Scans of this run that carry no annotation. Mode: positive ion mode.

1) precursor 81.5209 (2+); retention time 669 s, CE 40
minor [≤ 10 %] at m/z 79.0182, 70.0129, 53.0389.
major [> 10 %] at m/z 79.0546, 67.5102, 58.5049, 56.9651.

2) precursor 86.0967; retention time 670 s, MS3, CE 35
major [> 10 %] at m/z 86.0973, 76.9990.

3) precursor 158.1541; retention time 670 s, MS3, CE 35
major [> 10 %] at m/z 148.1740, 100.5968, 77.9879, 67.9560.

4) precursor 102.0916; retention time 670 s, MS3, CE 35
major [> 10 %] at m/z 81.6951, 79.4145, 77.0389, 73.4329, 71.0841, 67.8890, 66.6953, 66.4851, 55.5949, 54.7154, 54.5099, 54.0648, 53.0584, 52.5034.

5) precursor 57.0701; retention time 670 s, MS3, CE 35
major [> 10 %] at m/z 54.6513, 53.1342.

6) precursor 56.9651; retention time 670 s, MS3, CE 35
major [> 10 %] at m/z 56.9650.

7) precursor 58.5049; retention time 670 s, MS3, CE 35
major [> 10 %] at m/z 50.9960.

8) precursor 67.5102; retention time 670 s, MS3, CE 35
major [> 10 %] at m/z 65.2077, 63.7263, 58.8215, 58.8153, 58.3168, 55.2040, 54.1947, 53.9902, 53.9531, 52.9239, 52.4043, 51.3472, 51.2001, 50.8254.

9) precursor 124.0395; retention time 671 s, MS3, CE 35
major [> 10 %] at m/z 124.0392, 96.0445, 80.0499, 78.0338.

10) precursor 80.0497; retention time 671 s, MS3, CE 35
minor [≤ 10 %] at m/z 65.0426, 56.6542.
major [> 10 %] at m/z 80.0497, 53.0389.

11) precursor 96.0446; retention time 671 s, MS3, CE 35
minor [≤ 10 %] at m/z 68.0499.
major [> 10 %] at m/z 96.0446, 78.0342.

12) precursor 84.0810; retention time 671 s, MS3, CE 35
major [> 10 %] at m/z 80.8210, 80.6473, 79.8525, 77.5839, 71.6776, 68.2277, 67.4870, 66.1113, 64.9437, 64.2973, 62.3420, 57.5297, 55.7096.

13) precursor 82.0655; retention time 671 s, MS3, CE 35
major [> 10 %] at m/z 79.9624, 64.2215, 63.9293, 62.7242, 60.1832, 59.7139, 57.8937, 57.0981, 55.0545, 54.0542, 52.2596, 50.7274, 50.6789, 50.3816.

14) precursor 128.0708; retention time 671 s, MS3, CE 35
major [> 10 %] at m/z 124.5448, 99.3991, 90.0874, 84.4636, 84.1274, 73.8162, 72.9589, 67.1293, 61.9226, 60.7467, 59.2135, 57.6643, 52.8580, 50.5450.

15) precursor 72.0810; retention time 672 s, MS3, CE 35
major [> 10 %] at m/z 72.0810, 70.0657, 57.0578, 56.0498, 55.0546.

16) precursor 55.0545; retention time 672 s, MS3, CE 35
major [> 10 %] at m/z 51.8062, 50.0943.

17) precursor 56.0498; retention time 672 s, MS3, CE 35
major [> 10 %] at m/z 54.2019, 51.2429, 50.5728, 50.0580.

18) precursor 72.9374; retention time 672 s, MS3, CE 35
major [> 10 %] at m/z 72.9372.

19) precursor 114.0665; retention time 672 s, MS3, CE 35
major [> 10 %] at m/z 107.7079.

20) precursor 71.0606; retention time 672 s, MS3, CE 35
major [> 10 %] at m/z 71.0607, 56.0373, 55.0295.

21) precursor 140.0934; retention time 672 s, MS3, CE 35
major [> 10 %] at m/z 133.3425, 54.8919.

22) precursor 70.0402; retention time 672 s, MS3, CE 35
major [> 10 %] at m/z 68.0800, 67.8623, 65.5045, 65.4898, 64.6242, 62.5781, 62.3824, 59.9187, 59.5402, 58.6307, 57.8493, 53.1528, 51.4396, 51.1769.

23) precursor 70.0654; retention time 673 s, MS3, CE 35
minor [≤ 10 %] at m/z 68.0490, 65.4963.
major [> 10 %] at m/z 70.0653.

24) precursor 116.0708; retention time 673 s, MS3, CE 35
major [> 10 %] at m/z 96.1345, 94.9329, 94.3772, 86.6101, 86.2353, 78.8865, 78.3133, 75.3540, 74.2076, 67.2988, 57.7930, 56.8902, 53.8226, 50.0470.

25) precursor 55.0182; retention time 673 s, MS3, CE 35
major [> 10 %] at m/z 53.0896, 52.1118, 51.8308, 50.4299.

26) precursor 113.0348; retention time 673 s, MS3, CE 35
major [> 10 %] at m/z 108.5572, 104.2961, 90.7218, 90.3031, 87.0355, 81.9010, 78.1782, 76.7704, 71.8520, 66.7833, 61.6735, 58.0156, 57.5617, 56.9760.

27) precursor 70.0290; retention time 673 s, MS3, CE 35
major [> 10 %] at m/z 55.4938, 54.8491.

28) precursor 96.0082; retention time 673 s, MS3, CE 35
major [> 10 %] at m/z 88.8364, 87.5769, 81.5081, 77.7173, 77.0849, 70.5040, 68.8146, 67.5195, 67.2070, 56.3124, 51.8372, 50.7505, 50.7444, 50.7193.

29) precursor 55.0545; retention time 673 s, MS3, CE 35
major [> 10 %] at m/z 53.3392, 50.5356, 50.1004.

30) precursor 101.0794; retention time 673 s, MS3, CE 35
major [> 10 %] at m/z 80.4151, 63.6975.

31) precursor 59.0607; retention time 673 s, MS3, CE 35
major [> 10 %] at m/z 53.9110, 53.8173, 53.1150, 52.8371, 50.7900.

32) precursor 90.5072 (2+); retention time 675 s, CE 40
major [> 10 %] at m/z 178.2850, 178.2680, 148.1444, 116.9718, 115.9645, 107.0395, 98.9616, 88.0047, 76.5157, 72.0809, 71.0466, 67.5101, 57.9351, 56.9649.

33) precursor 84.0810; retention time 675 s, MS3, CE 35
minor [≤ 10 %] at m/z 82.0657, 69.0580, 67.0544, 65.5612, 65.5525, 55.0544, 50.4449.
major [> 10 %] at m/z 84.0810, 56.0497.

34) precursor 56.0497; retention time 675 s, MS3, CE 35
major [> 10 %] at m/z 53.1561, 51.2679, 50.0101.

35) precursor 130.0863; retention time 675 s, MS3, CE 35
major [> 10 %] at m/z 80.6120, 74.7248, 53.8970.

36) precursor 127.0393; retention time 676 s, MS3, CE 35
minor [≤ 10 %] at m/z 74.6292, 60.3065.
major [> 10 %] at m/z 127.0388, 109.0281, 53.0390.

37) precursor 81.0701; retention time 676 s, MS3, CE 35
major [> 10 %] at m/z 79.0543, 53.0390.

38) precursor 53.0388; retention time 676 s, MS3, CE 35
major [> 10 %] at m/z 52.3555.

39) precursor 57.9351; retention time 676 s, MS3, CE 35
major [> 10 %] at m/z 54.2476.

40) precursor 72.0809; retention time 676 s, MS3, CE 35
major [> 10 %] at m/z 70.2652, 60.2122, 58.6695, 55.8339, 55.3792, 54.5723, 53.5324, 53.0802, 50.8661, 50.4242.

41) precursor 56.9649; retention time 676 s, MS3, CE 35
major [> 10 %] at m/z 56.9649, 54.5491.

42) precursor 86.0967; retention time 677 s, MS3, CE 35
major [> 10 %] at m/z 86.0967, 82.0575, 81.6945, 72.3725, 69.1856, 65.6936, 64.4480, 58.4030, 57.6549, 55.3560, 53.8167, 52.8575, 51.1564, 50.6452.

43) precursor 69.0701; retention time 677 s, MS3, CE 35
major [> 10 %] at m/z 58.0415, 52.4155.

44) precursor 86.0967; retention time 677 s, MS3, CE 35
major [> 10 %] at m/z 86.0968, 72.0027, 69.3982.

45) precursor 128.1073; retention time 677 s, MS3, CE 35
major [> 10 %] at m/z 70.7645, 59.6100.

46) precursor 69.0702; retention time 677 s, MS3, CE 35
major [> 10 %] at m/z 66.1247, 62.9649, 62.9338, 55.0043.

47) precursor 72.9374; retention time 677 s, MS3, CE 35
major [> 10 %] at m/z 72.9373, 64.7173.

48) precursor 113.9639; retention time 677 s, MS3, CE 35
major [> 10 %] at m/z 108.0473, 72.9374, 71.9435, 68.1090.

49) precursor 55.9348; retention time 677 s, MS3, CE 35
major [> 10 %] at m/z 52.5096, 51.8323, 50.6295, 50.5545, 50.0200.

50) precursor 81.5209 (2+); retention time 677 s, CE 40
minor [≤ 10 %] at m/z 79.0183, 53.0389.
major [> 10 %] at m/z 79.0546, 67.5101, 58.5049, 56.9650.

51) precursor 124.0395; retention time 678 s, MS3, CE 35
minor [≤ 10 %] at m/z 97.3586, 90.8032, 74.2637, 73.7390.
major [> 10 %] at m/z 124.0395, 96.0450, 80.0497, 78.0341.

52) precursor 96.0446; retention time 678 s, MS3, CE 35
minor [≤ 10 %] at m/z 63.6186.
major [> 10 %] at m/z 96.0445, 78.0341, 68.0499.

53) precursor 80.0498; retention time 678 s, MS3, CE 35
minor [≤ 10 %] at m/z 71.5774, 66.0044, 58.5717.
major [> 10 %] at m/z 80.0497, 53.0389.

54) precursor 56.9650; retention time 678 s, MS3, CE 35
major [> 10 %] at m/z 56.9649.

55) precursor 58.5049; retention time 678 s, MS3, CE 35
major [> 10 %] at m/z 56.4475, 53.8524, 52.9306, 52.2352, 51.6850, 51.4917, 50.1872.

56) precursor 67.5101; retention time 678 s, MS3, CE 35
major [> 10 %] at m/z 65.9465, 65.8830, 65.4919, 62.8413, 60.8135, 58.9593, 56.1892, 54.9197, 53.8002, 52.7202, 51.2925, 51.2522, 50.7962, 50.4109.

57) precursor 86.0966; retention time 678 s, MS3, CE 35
major [> 10 %] at m/z 76.5480, 76.0007, 55.8873.

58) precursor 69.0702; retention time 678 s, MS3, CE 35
major [> 10 %] at m/z 66.8370, 65.6563, 62.8128, 60.3349, 60.0948, 57.5100, 55.6403, 53.3181, 52.3463, 51.7952, 51.7347, 51.0912, 50.8364, 50.8097.

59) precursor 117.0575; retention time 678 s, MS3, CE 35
major [> 10 %] at m/z 117.0573, 74.1990, 62.3033.

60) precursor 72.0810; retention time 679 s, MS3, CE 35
major [> 10 %] at m/z 72.0810, 65.4698, 57.0576, 55.0546.

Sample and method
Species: Homo sapiens
Mass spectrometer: Thermo Fusion Tribrid Orbitrap
Study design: Untargeted metabolomics of human feces was used to find candidate activators of the aryl hydrocarbon receptor produced by gut microbiota. Feces came from people at risk for cardiovascular disease in a crossover feeding trial with defined diets.
Material: feces
Extract: 80% methanol with 0.1% formic acid
Run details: chromatography: Reversed phase; BEH C18 column (2.1 × 100 mm, 1.7 µm particle size; ); treatment: defined diet
Study: Global profiling for human feces
